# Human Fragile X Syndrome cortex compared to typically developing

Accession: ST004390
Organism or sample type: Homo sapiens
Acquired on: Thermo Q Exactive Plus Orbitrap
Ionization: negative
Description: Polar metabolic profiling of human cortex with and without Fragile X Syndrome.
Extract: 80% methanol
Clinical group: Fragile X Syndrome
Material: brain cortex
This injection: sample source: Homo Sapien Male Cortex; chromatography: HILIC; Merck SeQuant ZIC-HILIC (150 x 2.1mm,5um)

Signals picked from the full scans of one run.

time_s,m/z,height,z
110,367.213,1.2e5,1
110,134.035,1.2e5,-
110,159.067,1.2e5,-
110,133.051,1.0e5,-
110,822.582,9.4e4,-
110,82.040,8.9e4,-
110,169.123,8.3e4,-
110,107.024,7.9e4,-
110,146.071,7.6e4,-
110,124.050,7.2e4,-
110,778.577,6.6e4,-
110,73.028,5.1e4,-
110,168.102,5.0e4,-
110,149.009,4.5e4,-
110,110.035,4.3e4,-
110,270.208,4.0e4,-
110,250.145,3.2e4,-
110,329.191,2.9e5,1
110,644.503,7.8e4,1
111,165.040,2.8e5,-
111,236.078,2.5e5,-
111,791.592,1.3e5,-
111,113.060,7.1e4,-
111,313.123,5.8e4,-
111,281.141,4.9e4,-
111,116.927,4.0e4,-
111,270.117,3.7e4,-
111,295.154,3.5e4,-
111,344.035,3.2e4,-
111,452.279,1.9e5,1
111,249.113,1.2e5,1
111,586.638,6.4e4,3
111,406.148,5.6e4,-
111,494.326,4.4e4,-
111,595.982,4.4e4,3
111,501.282,4.2e4,-
113,258.117,2.8e5,-
113,314.143,1.1e5,1
113,848.604,1.0e5,1
113,203.128,9.1e4,-
113,274.112,7.5e4,-
113,209.118,7.1e4,-
113,221.082,6.4e4,-
113,819.625,5.8e4,-
114,81.337,1.1e5,-
114,81.375,7.7e4,-
114,315.175,6.3e4,-
114,235.134,5.2e4,-
114,170.996,5.0e4,-
114,221.118,3.9e4,-
114,353.234,8.6e4,1
114,329.234,7.5e4,-
114,680.342,3.7e4,-
114,600.260,3.5e4,-
114,315.138,3.5e4,-
116,155.107,1.3e5,-
116,225.124,1.2e5,-
116,288.091,7.5e4,-
116,155.070,6.6e4,-
116,81.044,5.6e4,-
116,110.999,5.0e4,-
116,260.096,4.2e4,-
116,368.154,3.5e4,-
116,227.092,3.4e4,-
116,273.135,4.9e4,-
116,651.279,3.9e4,1
117,81.338,2.3e5,-
117,141.091,1.3e5,-
117,127.112,1.2e5,-
117,727.359,9.9e4,-
117,153.091,8.9e4,-
117,185.117,7.6e4,-
117,742.044,7.6e4,-
117,167.107,5.7e4,-
117,736.365,5.7e4,3
117,254.086,5.4e4,-
117,704.922,4.7e4,-
117,189.131,4.2e4,-
117,301.159,6.3e4,-
117,238.108,4.1e4,-
118,270.081,2.3e5,1
118,81.301,2.0e5,-
118,81.375,1.5e5,-
118,143.070,9.6e4,-
118,80.300,8.6e4,-
118,80.263,8.4e4,-
118,177.091,7.5e4,-
118,337.123,6.9e4,-
118,81.413,6.3e4,-
118,189.113,5.7e4,-
118,80.337,5.5e4,-
118,353.161,5.0e4,-
118,81.300,4.9e4,-
118,727.694,4.9e4,-
118,164.115,4.9e4,-
118,213.078,4.9e4,-
118,226.090,3.6e4,-
118,437.171,3.6e4,-
119,288.620,1.2e5,2
119,328.213,4.3e4,-
119,343.132,3.7e4,-
120,232.101,8.9e4,-
120,125.096,7.8e4,-
120,448.307,6.4e4,1
120,115.039,4.3e4,-
120,241.144,4.2e4,-
120,445.213,5.3e4,-
120,562.190,4.7e4,-
120,224.062,3.9e4,-
121,168.102,2.1e5,-
121,107.049,1.9e5,-
121,369.228,1.0e5,1
121,201.113,8.5e4,-
121,245.096,6.4e4,-
121,225.007,3.2e4,-
122,246.080,2.8e5,-
122,331.192,7.1e4,-
122,616.253,7.0e4,-
122,254.698,6.2e4,-
122,340.224,3.5e4,-
122,360.160,3.2e4,-
123,321.095,3.0e5,-
123,79.744,3.0e5,-
123,113.096,1.8e5,-
123,272.096,1.2e5,-
123,173.117,1.1e5,-
123,279.081,8.3e4,-
123,333.207,6.4e4,-
123,329.176,6.0e4,-
123,524.245,5.2e4,-
123,255.124,5.0e4,-
123,217.108,4.9e4,-
123,250.109,4.3e4,-
123,263.140,3.3e5,1
123,699.005,2.2e5,3
123,580.245,2.0e5,1
123,683.269,1.8e5,1
123,632.249,1.5e5,1
123,625.541,1.4e5,-
123,514.285,1.2e5,1
123,471.245,1.1e5,-
123,665.260,9.0e4,1
123,301.121,7.2e4,-
123,257.139,5.8e4,-
123,564.260,5.7e4,-
123,383.208,5.5e4,-
123,515.270,4.4e4,-
123,588.259,4.4e4,-
123,407.208,4.2e4,-
123,611.250,3.7e4,-
124,78.743,2.9e5,-
124,78.706,2.5e5,-
124,157.086,2.4e5,-
124,216.070,2.4e5,-
124,261.128,2.3e5,-
124,735.708,2.3e5,3
124,745.052,2.3e5,-
124,819.385,2.3e5,3
124,145.086,2.3e5,-
124,170.064,2.0e5,-
124,185.027,1.8e5,-
124,745.723,1.5e5,-
124,427.219,1.5e5,-
124,238.128,1.5e5,-
124,309.102,1.5e5,-
124,726.698,1.5e5,-
124,154.086,1.4e5,-
124,120.011,1.4e5,-
124,939.007,1.3e5,-
124,241.108,1.2e5,-
124,243.124,1.2e5,-
124,263.628,1.2e5,2
124,330.204,1.2e5,-
124,227.129,1.2e5,-
124,328.122,1.1e5,1
124,228.160,1.1e5,-
124,385.224,1.0e5,-
124,555.053,1.0e5,-
124,699.264,1.0e5,-
124,740.379,8.6e4,-
124,546.651,8.5e4,-
124,607.790,8.4e4,-
124,478.228,8.1e4,-
124,199.097,8.0e4,-
124,639.055,7.7e4,-
124,225.113,7.2e4,-
124,624.555,7.1e4,-
124,864.486,7.0e4,-
124,149.060,6.7e4,-
124,547.053,6.6e4,-
124,153.991,6.5e4,-
124,315.182,6.3e4,-
124,283.155,5.6e4,-
124,326.209,5.1e4,-
124,257.176,5.0e4,-
124,401.218,4.9e4,-
124,478.479,4.7e4,-
124,617.800,3.4e5,2
124,581.184,2.9e5,1
124,275.106,2.9e5,2
